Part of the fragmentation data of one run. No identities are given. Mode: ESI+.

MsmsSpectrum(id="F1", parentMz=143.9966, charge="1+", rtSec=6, msms=[
    (78.9970,24),
    (83.9299,30),
    (84.9377,30),
    (84.9597,999),
    (97.0074,79),
    (102.9481,70),
    (102.9702,171),
    (120.0236,181),
    (120.9805,57),
    (122.0191,297)
])

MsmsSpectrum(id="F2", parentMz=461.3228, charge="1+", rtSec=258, msms=[
    (75.9498,50),
    (307.6807,74),
    (389.2503,568),
    (461.3286,999)
])

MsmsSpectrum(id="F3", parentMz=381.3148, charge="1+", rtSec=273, msms=[
    (81.0698,114),
    (107.0859,151),
    (109.1012,308),
    (119.0853,102),
    (121.1006,101),
    (145.1012,162),
    (159.1160,152),
    (161.1324,193),
    (330.9786,96),
    (381.3152,999)
])

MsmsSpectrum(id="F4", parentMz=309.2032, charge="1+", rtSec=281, msms=[
    (77.0932,28),
    (102.0602,32),
    (159.1176,43),
    (164.0925,30),
    (169.1952,30),
    (185.1317,35),
    (199.1494,46),
    (202.8593,31),
    (229.2376,33),
    (309.2008,999)
])

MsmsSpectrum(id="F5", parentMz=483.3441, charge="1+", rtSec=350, msms=[
    (94.9035,28),
    (183.2020,27),
    (184.0729,319),
    (483.3453,999)
])

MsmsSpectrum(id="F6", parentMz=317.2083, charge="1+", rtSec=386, msms=[
    (60.0446,61),
    (66.0778,55),
    (98.9843,145),
    (299.2359,68),
    (317.2085,999)
])

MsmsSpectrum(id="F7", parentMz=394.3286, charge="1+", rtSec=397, msms=[
    (51.0687,20),
    (98.9840,27),
    (155.0106,124),
    (353.1755,42),
    (394.3287,999)
])

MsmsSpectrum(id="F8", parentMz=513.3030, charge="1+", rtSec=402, msms=[
    (63.0435,48),
    (198.9738,470),
    (229.0114,59),
    (421.2086,233),
    (513.3028,999)
])

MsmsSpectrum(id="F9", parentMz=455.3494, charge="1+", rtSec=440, msms=[
    (160.8008,247),
    (165.0908,999),
    (179.2063,233),
    (269.2543,238)
])

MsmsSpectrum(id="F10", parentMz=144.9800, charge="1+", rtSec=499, msms=[
    (62.9295,200),
    (103.9556,130),
    (120.9649,32),
    (121.9661,999),
    (144.9814,36)
])

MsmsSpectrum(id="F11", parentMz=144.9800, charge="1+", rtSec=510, msms=[
    (62.9295,175),
    (103.9555,128),
    (120.9649,31),
    (121.9661,999),
    (144.9823,30)
])

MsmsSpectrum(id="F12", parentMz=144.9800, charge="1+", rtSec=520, msms=[
    (62.9294,179),
    (103.9555,131),
    (120.9648,24),
    (121.9661,999),
    (144.9821,42)
])

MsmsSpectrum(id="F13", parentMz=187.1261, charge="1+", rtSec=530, msms=[
    (83.0856,99),
    (88.0215,795),
    (122.9645,719),
    (187.1225,999)
])

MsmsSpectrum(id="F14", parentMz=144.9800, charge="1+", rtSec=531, msms=[
    (62.9294,190),
    (103.9555,133),
    (120.9648,36),
    (121.9661,999),
    (144.9819,33)
])

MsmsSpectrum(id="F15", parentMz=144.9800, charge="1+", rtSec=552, msms=[
    (62.9294,204),
    (103.9555,128),
    (120.9651,39),
    (121.9661,999),
    (144.9824,41)
])

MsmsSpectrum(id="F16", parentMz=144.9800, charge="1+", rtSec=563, msms=[
    (62.9294,195),
    (103.9554,138),
    (120.9647,22),
    (121.9660,999),
    (144.9821,50)
])

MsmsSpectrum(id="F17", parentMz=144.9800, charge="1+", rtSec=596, msms=[
    (62.9294,196),
    (103.9555,122),
    (121.9661,999),
    (144.9822,26)
])

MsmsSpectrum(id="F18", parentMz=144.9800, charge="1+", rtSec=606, msms=[
    (62.9294,175),
    (103.9556,125),
    (121.9661,999),
    (144.9822,24)
])

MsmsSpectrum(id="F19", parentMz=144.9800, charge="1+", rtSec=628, msms=[
    (62.9294,206),
    (103.9554,116),
    (121.9661,999),
    (144.9819,26)
])

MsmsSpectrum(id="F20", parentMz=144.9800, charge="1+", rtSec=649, msms=[
    (62.9294,193),
    (103.9554,131),
    (121.9662,999),
    (144.9831,23)
])

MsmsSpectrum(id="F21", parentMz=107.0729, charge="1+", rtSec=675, msms=[
    (50.9833,77),
    (51.1453,73),
    (107.0729,999)
])

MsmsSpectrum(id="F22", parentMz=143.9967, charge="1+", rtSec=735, msms=[
    (62.9294,102),
    (84.9598,999),
    (97.0077,164),
    (102.9702,173),
    (103.9556,78),
    (120.0236,433),
    (120.9653,60),
    (120.9807,56),
    (121.9661,578),
    (122.0192,861)
])

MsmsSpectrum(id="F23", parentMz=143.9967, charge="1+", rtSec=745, msms=[
    (84.9597,999),
    (97.0077,123),
    (102.9481,59),
    (102.9702,160),
    (119.9508,46),
    (120.0235,322),
    (120.9806,54),
    (121.9660,125),
    (122.0191,440),
    (126.9556,50)
])

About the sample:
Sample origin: Rattus
Acquired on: Q Exactive
Preparation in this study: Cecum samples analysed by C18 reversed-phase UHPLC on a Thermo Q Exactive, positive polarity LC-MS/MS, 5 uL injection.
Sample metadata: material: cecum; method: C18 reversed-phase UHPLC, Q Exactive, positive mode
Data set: SEED - Rat Cecum
